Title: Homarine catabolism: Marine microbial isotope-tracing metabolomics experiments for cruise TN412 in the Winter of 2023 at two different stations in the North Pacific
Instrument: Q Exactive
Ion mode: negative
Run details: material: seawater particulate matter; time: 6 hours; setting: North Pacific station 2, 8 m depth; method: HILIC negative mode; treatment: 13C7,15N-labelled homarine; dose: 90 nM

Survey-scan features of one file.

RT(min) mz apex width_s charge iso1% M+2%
13.15 294.905 5.1e4 23 - - -
13.15 61.004 5.1e4 18 - - -
13.15 135.019 4.3e4 10 - - -
13.15 171.138 4.1e4 50 - - -
13.17 158.007 1.6e5 211 - - -
13.17 415.146 8.9e4 10 - - -
13.18 61.001 3.0e5 11 - - -
13.18 129.091 9.0e4 13 - - -
13.18 61.004 7.3e4 13 - - -
13.18 289.897 6.7e4 44 - - -
13.18 244.904 5.9e4 58 - - -
13.18 259.920 4.8e4 12 - - -
13.18 236.915 4.8e4 44 - - -
13.20 312.902 6.9e4 67 - - -
13.23 134.035 4.0e5 9 - - -
13.23 122.035 4.0e5 20 - - -
13.23 150.066 3.7e5 18 - - -
13.23 107.043 3.6e5 20 - - -
13.23 66.009 3.2e5 20 - - -
13.23 159.067 3.0e5 19 - - -
13.23 107.024 3.0e5 16 - - -
13.23 162.067 2.5e5 5 - - -
13.23 175.062 2.5e5 7 - - -
13.23 140.965 2.4e5 135 - - -
13.23 144.056 2.1e5 15 - - -
13.23 138.066 2.0e5 9 - - -
13.23 149.046 1.8e5 15 - - -
13.23 146.071 1.7e5 7 - - -
13.23 172.062 1.6e5 7 - - -
13.23 119.024 1.6e5 6 - - -
13.23 125.035 1.6e5 5 - - -
13.23 160.051 1.6e5 11 - - -
13.23 246.930 1.4e5 125 - - -
13.23 134.071 1.3e5 15 - - -
13.23 202.073 1.3e5 7 - - -
13.23 152.046 1.3e5 4 - - -
13.23 146.035 1.1e5 7 - - -
13.23 162.959 1.1e5 118 - - -
13.23 135.055 1.0e5 40 - - -
13.23 165.077 1.0e5 6 - - -
13.23 173.046 9.9e4 19 - - -
13.23 135.067 9.3e4 22 - - -
13.23 174.078 9.1e4 5 - - -
13.23 140.046 9.1e4 16 - - -
13.23 171.006 8.6e4 12 - - -
13.23 156.056 8.6e4 15 - - -
13.23 103.998 8.1e4 50 - - -
13.23 162.078 7.6e4 17 - - -
13.23 179.057 6.7e4 4 - - -
13.23 135.030 6.3e4 32 - - -
13.23 122.071 6.2e4 8 - - -
13.23 143.035 6.0e4 14 - - -
13.23 193.073 5.9e4 16 - - -
13.23 95.060 5.4e4 48 - - -
13.23 147.056 5.3e4 22 - - -
13.23 191.057 5.1e4 24 - - -
13.23 159.030 5.0e4 18 - - -
13.23 199.074 4.9e4 5 - - -
13.23 201.089 4.9e4 7 - - -
13.23 146.054 4.9e4 32 - - -
13.23 205.073 4.9e4 29 - - -
13.23 137.046 4.8e4 41 - - -
13.23 151.051 4.7e4 21 - - -
13.23 158.035 4.6e4 18 - - -
13.23 204.089 4.3e4 18 - - -
13.23 154.061 4.3e4 21 - - -
13.23 176.057 4.2e4 16 - - -
13.23 93.045 4.1e4 22 - - -
13.24 210.078 8.4e4 6 - - -
13.26 304.921 6.6e4 42 - - -
13.27 172.976 1.0e5 117 - - -
13.27 346.878 5.4e4 21 - - -
13.27 247.912 5.4e4 25 - - -
13.27 259.920 4.2e4 6 - - -
13.31 323.029 5.8e4 14 - - -
13.31 94.040 4.8e4 22 - - -
13.32 147.029 2.0e5 10 - - -
13.32 165.019 7.4e4 11 - - -
13.34 183.067 9.3e4 18 - - -
13.34 203.093 7.9e4 5 - - -
13.34 129.055 5.0e4 11 - - -
13.34 265.910 4.6e4 23 - - -
13.34 230.105 4.6e4 9 - - -
13.34 237.089 4.5e4 16 - - -
13.35 286.889 4.1e4 25 - - -
13.37 158.072 4.9e4 28 - - -
13.39 61.027 6.9e4 20 - - -
13.39 200.057 4.3e4 7 - - -
13.43 228.932 8.1e4 65 - - -
13.45 76.990 1.9e5 184 - - -
13.45 239.923 4.5e4 27 - - -
13.46 76.987 1.1e5 12 - - -
13.48 280.906 9.8e4 50 - - -
13.53 145.013 1.6e5 10 - - -
13.53 141.000 9.0e4 10 - - -
13.53 247.912 5.5e4 23 - - -
13.56 101.023 1.0e5 15 - - -
13.56 177.040 8.3e4 10 - - -
13.57 61.036 7.3e4 33 - - -
13.57 328.879 4.1e4 6 - - -
13.59 61.001 2.8e5 7 - - -
13.60 182.955 5.0e4 120 - - -
13.60 61.005 4.8e4 9 - - -
13.64 132.983 1.6e5 42 - - -
13.65 61.017 2.7e5 7 - - -
13.67 164.082 5.8e4 7 - - -
13.67 205.073 4.7e4 11 - - -
13.67 93.045 4.2e4 12 - - -
13.68 103.998 9.6e4 25 - - -
13.68 89.023 8.4e4 26 - - -
13.68 61.027 6.7e4 9 - - -
13.70 133.013 3.0e5 9 - - -
13.74 525.132 4.3e4 14 - - -
13.76 61.004 6.6e4 28 - - -
13.78 265.911 6.2e4 4 - - -
13.78 262.908 5.9e4 6 - - -
13.79 72.008 7.3e4 25 - - -
13.79 236.915 4.6e4 7 - - -
13.81 175.024 2.1e5 9 - - -
13.81 133.984 5.8e4 7 - - -
13.81 425.131 4.6e4 21 - - -
13.82 61.001 3.8e5 57 - - -
13.82 122.035 3.1e5 4 - - -
13.82 503.162 3.1e5 28 1 30 -
13.82 405.102 5.1e4 24 - - -
13.84 383.120 5.3e4 26 - - -
13.87 151.051 6.5e4 10 - - -
13.87 117.019 5.7e4 17 - - -
13.87 239.105 4.8e4 15 - - -
13.87 199.073 4.2e4 14 - - -
13.87 176.046 4.1e4 7 - - -
13.88 82.040 3.9e5 32 - - -
13.90 103.003 1.8e5 11 - - -
13.92 93.033 3.0e5 86 - - -
13.92 341.109 1.1e5 27 - - -
13.92 152.046 9.6e4 22 - - -
13.93 115.003 1.1e5 15 - - -
13.95 61.017 4.3e5 11 - - -
13.95 76.987 1.9e5 5 - - -
13.95 117.020 5.2e4 14 - - -
13.95 211.911 4.4e4 17 - - -
13.96 121.029 2.6e5 11 - - -
13.96 176.057 4.4e4 28 - - -
13.98 179.056 2.0e5 12 - - -
13.98 166.022 7.7e4 8 - - -
13.98 200.057 6.3e4 64 - - -
13.98 71.013 5.6e4 62 - - -
13.99 214.081 1.1e5 20 - - -
13.99 61.036 7.0e4 17 - - -
13.99 137.027 4.6e4 12 - - -
14.07 289.897 6.3e4 57 - - -
14.07 286.889 5.4e4 17 - - -
14.07 328.880 4.8e4 19 - - -
14.07 232.084 4.7e4 17 - - -
14.07 272.924 4.6e4 86 - - -
14.07 137.054 4.6e4 14 - - -
14.09 181.014 5.1e4 7 - - -
14.09 283.638 4.1e4 207 - - -
14.10 214.933 6.9e4 107 - - -
14.10 115.050 4.3e4 14 - - -
14.12 180.958 2.3e5 127 1 14 -
14.12 298.896 4.8e4 18 - - -
14.12 253.903 4.1e4 8 - - -
14.13 61.005 7.4e4 7 - - -
14.15 289.033 6.6e4 19 - - -
14.15 211.073 4.5e4 38 - - -
14.15 108.032 4.4e4 7 - - -
14.16 130.040 4.4e5 69 - - -
14.16 163.062 4.1e5 72 1 11 -
14.16 134.035 3.4e5 24 - - -
14.16 121.040 2.5e5 36 - - -
14.16 111.055 2.3e5 34 - - -
14.16 111.019 1.6e5 25 - - -
14.16 160.051 1.6e5 10 - - -
14.16 173.083 1.5e5 68 - - -
14.16 133.040 1.4e5 67 - - -
14.16 146.035 1.2e5 47 - - -
14.16 110.043 1.2e5 49 - - -
14.16 94.029 1.1e5 63 - - -
14.16 184.062 1.0e5 7 - - -
14.16 164.082 7.3e4 63 - - -
14.16 193.073 7.1e4 24 - - -
14.16 255.100 6.8e4 11 - - -
14.16 84.044 5.2e4 23 - - -
14.16 248.922 5.2e4 7 - - -
14.16 93.045 5.1e4 21 - - -
14.16 172.070 5.1e4 10 - - -
14.16 229.084 4.6e4 8 - - -
14.18 157.051 3.2e5 28 - - -
14.18 147.067 2.4e5 27 - - -
14.18 189.078 1.7e5 25 - - -
14.18 148.961 1.5e5 88 - - -
14.18 89.013 1.4e5 61 - - -
14.18 187.062 1.3e5 66 - - -
14.18 190.073 1.2e5 58 - - -
14.18 158.072 7.9e4 32 - - -
14.18 160.062 7.8e4 9 - - -
14.18 204.089 7.3e4 52 - - -
14.18 236.915 6.3e4 20 - - -
14.18 117.045 5.8e4 12 - - -
14.18 145.013 5.6e4 11 - - -
14.18 152.986 5.1e4 9 - - -
14.18 95.060 5.0e4 56 - - -
14.18 177.041 4.4e4 7 - - -
14.19 61.115 1.6e5 53 - - -
14.19 61.027 8.4e4 31 - - -
14.19 210.078 8.0e4 6 - - -
14.19 256.911 7.9e4 36 - - -
14.19 143.035 5.3e4 24 - - -
14.19 245.914 4.2e4 14 - - -
14.19 217.073 4.2e4 10 - - -
14.23 265.910 5.9e4 25 - - -
14.23 129.030 5.1e4 6 - - -
14.23 126.030 4.4e4 14 - - -
14.26 253.903 4.3e4 8 - - -
14.30 186.078 2.2e5 67 - - -
14.30 134.981 6.4e4 75 - - -
14.30 247.912 6.2e4 26 - - -
14.30 137.054 4.1e4 9 - - -
14.30 256.947 4.1e4 23 - - -
14.32 216.089 1.1e5 31 - - -
14.32 225.089 6.9e4 17 - - -
14.32 198.956 6.6e4 51 - - -
14.32 241.012 5.4e4 6 - - -
14.32 176.082 4.9e4 32 - - -
14.32 188.094 4.6e4 17 - - -
14.33 94.040 5.3e4 48 - - -
14.33 206.937 4.4e4 36 - - -
14.35 159.030 4.7e4 54 - - -
14.35 123.030 4.4e4 43 - - -
14.37 135.944 1.4e5 138 - - -
14.37 87.019 4.1e4 35 - - -
14.38 161.083 8.4e4 49 - - -
14.38 127.050 8.3e4 28 - - -
14.38 84.027 6.3e4 36 - - -
14.38 147.056 4.5e4 53 - - -
14.40 121.051 4.5e5 72 - - -
14.40 107.024 3.0e5 51 - - -
14.40 96.056 1.5e5 48 - - -
14.40 114.019 1.1e5 62 - - -
14.40 122.071 5.5e4 65 - - -
14.40 85.040 4.1e4 19 - - -
14.41 158.046 7.5e4 15 - - -
14.41 61.027 6.1e4 15 - - -
14.41 101.035 5.8e4 20 - - -
14.41 248.922 5.6e4 31 - - -
14.41 112.051 4.4e4 10 - - -
14.41 167.057 4.4e4 62 - - -
14.43 61.017 2.3e5 7 - - -
14.43 61.002 1.5e5 7 - - -
14.43 157.123 1.1e5 213 - - -
14.43 171.138 4.9e4 38 - - -
14.44 82.040 4.6e5 30 - - -
14.44 143.107 1.4e5 83 - - -
14.44 162.078 6.9e4 48 - - -
14.44 125.071 5.3e4 7 - - -
14.44 143.035 5.2e4 34 - - -
14.44 190.974 5.0e4 39 - - -
14.44 176.046 4.2e4 34 - - -
14.44 158.055 4.1e4 10 - - -
14.46 118.040 4.1e5 72 - - -
14.46 134.035 4.1e5 45 - - -
14.46 133.051 3.6e5 37 - - -
14.46 159.067 3.1e5 70 - - -
14.46 149.046 2.1e5 36 - - -
14.46 97.040 2.0e5 36 - - -
14.46 119.024 1.2e5 66 - - -
14.46 108.056 1.2e5 39 - - -
14.46 164.046 9.7e4 12 - - -
14.46 156.056 8.4e4 33 - - -
14.46 79.029 8.2e4 20 - - -
14.46 185.083 8.0e4 61 - - -
14.46 150.030 7.6e4 46 - - -
14.46 151.062 6.9e4 12 - - -
14.46 203.093 6.9e4 35 - - -
14.46 142.040 6.5e4 34 - - -
14.46 286.889 4.6e4 4 - - -
14.47 61.017 4.0e5 7 - - -
14.47 96.008 9.1e4 37 - - -
14.47 201.078 8.4e4 35 - - -
14.47 93.045 5.0e4 38 - - -
14.47 199.073 4.9e4 30 - - -
14.47 108.044 4.7e4 37 - - -
14.47 135.019 4.7e4 33 - - -
14.47 180.077 4.5e4 41 - - -
14.47 162.030 4.3e4 20 - - -
14.47 115.050 4.2e4 30 - - -
14.47 212.236 4.1e4 6 - - -
14.47 229.085 4.1e4 34 - - -
14.49 238.949 9.2e4 120 - - -
14.49 169.098 5.8e4 62 - - -
14.49 176.057 4.7e4 35 - - -
14.51 139.050 8.6e4 38 - - -
14.51 117.020 7.6e4 25 - - -
14.52 665.215 2.7e5 24 - - -
14.52 319.875 4.4e4 12 - - -
14.54 148.961 1.9e5 36 - - -
14.54 120.019 8.9e4 39 - - -
14.54 177.041 4.5e4 26 - - -
14.55 100.039 7.9e4 37 - - -
14.55 243.100 5.1e4 33 - - -
14.57 666.219 9.4e4 21 - - -
14.57 148.062 6.3e4 34 - - -
14.57 72.008 6.0e4 47 - - -
14.57 88.003 5.0e4 6 - - -
14.57 100.003 4.4e4 42 - - -
14.57 61.037 4.1e4 7 - - -
14.58 188.954 6.9e4 39 - - -
14.58 346.877 5.7e4 69 - - -
14.63 75.993 1.8e5 211 - - -
14.63 84.019 1.1e5 24 - - -
14.63 165.041 5.3e4 16 - - -
14.64 123.055 3.4e5 69 - - -
14.64 107.043 3.2e5 69 - - -
14.64 93.008 2.4e5 40 - - -
14.64 162.067 2.3e5 67 - - -
14.64 140.046 9.2e4 56 - - -
14.64 113.035 9.1e4 38 - - -
14.66 90.009 3.8e5 59 - - -
14.66 150.066 3.5e5 69 - - -
14.66 108.039 9.6e4 19 - - -
14.66 230.105 5.8e4 49 - - -
14.66 206.952 5.0e4 24 - - -
14.66 155.036 4.7e4 25 - - -
14.66 125.071 4.2e4 20 - - -
14.68 94.004 8.2e4 7 - - -
14.68 239.923 5.2e4 10 - - -
14.68 87.019 4.9e4 15 - - -
14.68 203.928 4.8e4 10 - - -
14.68 115.014 4.1e4 48 - - -
14.69 228.089 7.4e4 63 - - -
14.69 211.912 4.6e4 25 - - -
14.69 188.094 4.3e4 13 - - -
14.71 171.067 3.3e5 69 - - -
14.71 76.990 1.9e5 28 - - -
14.71 244.904 5.2e4 8 - - -
14.71 94.963 4.5e4 19 - - -
14.72 198.078 1.5e5 64 - - -
14.72 196.062 7.5e4 48 - - -
14.72 115.029 6.2e4 31 - - -
14.72 149.054 5.4e4 21 - - -
14.72 211.073 5.0e4 12 - - -
14.75 156.942 2.0e5 39 - - -
14.75 205.073 6.0e4 59 - - -
14.75 101.035 4.8e4 12 - - -
14.75 172.051 4.4e4 57 - - -
14.75 242.105 4.2e4 14 - - -
14.75 255.100 4.1e4 8 - - -
14.77 117.020 6.0e4 10 - - -
14.79 286.889 4.1e4 7 - - -
14.80 104.024 9.4e4 36 - - -
14.80 138.030 9.3e4 10 - - -
14.80 265.910 7.0e4 15 - - -
14.80 112.039 6.7e4 34 - - -
14.80 137.046 6.4e4 17 - - -
14.80 158.035 5.6e4 61 - - -
14.80 121.059 4.4e4 35 - - -
14.80 141.965 4.2e4 34 - - -
14.80 172.070 4.2e4 7 - - -
14.82 132.983 2.0e5 73 - - -
14.83 154.061 5.3e4 66 - - -
14.83 256.891 4.1e4 12 - - -
14.85 123.019 9.1e4 16 - - -
14.85 135.030 8.6e4 36 - - -
14.85 146.054 7.5e4 38 - - -
14.85 151.039 4.2e4 14 - - -
14.86 61.115 1.5e5 13 - - -
14.88 176.932 1.1e5 4 - - -
14.89 93.033 2.9e5 19 - - -
14.89 200.986 1.5e5 3 - - -
14.89 61.027 1.0e5 5 - - -
14.91 336.859 1.4e5 3 - - -
14.92 157.015 3.0e5 55 - - -
14.92 74.024 2.6e5 19 - - -
14.95 213.073 3.7e5 6 - - -
14.95 174.937 3.2e5 6 - - -
14.97 124.000 3.9e5 9 - - -
15.01 226.889 4.0e5 5 - - -
15.07 218.905 3.4e5 24 - - -
15.07 97.029 2.8e5 6 - - -
15.09 213.073 2.9e5 11 - - -
15.12 174.937 4.6e5 18 - - -
15.15 232.874 4.5e5 28 - - -
15.15 115.075 4.1e5 24 - - -
15.19 87.044 3.7e5 47 - - -
15.20 96.870 2.6e5 8 - - -
15.22 103.998 4.3e5 14 - - -
15.22 215.074 2.6e5 37 - - -
15.23 226.888 1.5e5 7 - - -
15.25 144.056 2.9e5 12 - - -
15.25 214.081 2.9e5 7 - - -
15.25 218.893 2.4e5 7 - - -
15.25 97.029 1.8e5 6 - - -
15.25 198.078 1.8e5 11 - - -
15.26 135.944 2.5e5 12 - - -
15.28 86.024 4.6e5 16 - - -
15.28 65.997 4.6e5 17 - - -
15.28 111.055 4.6e5 11 - - -
15.28 162.067 4.3e5 12 - - -
15.28 177.078 4.2e5 11 - - -
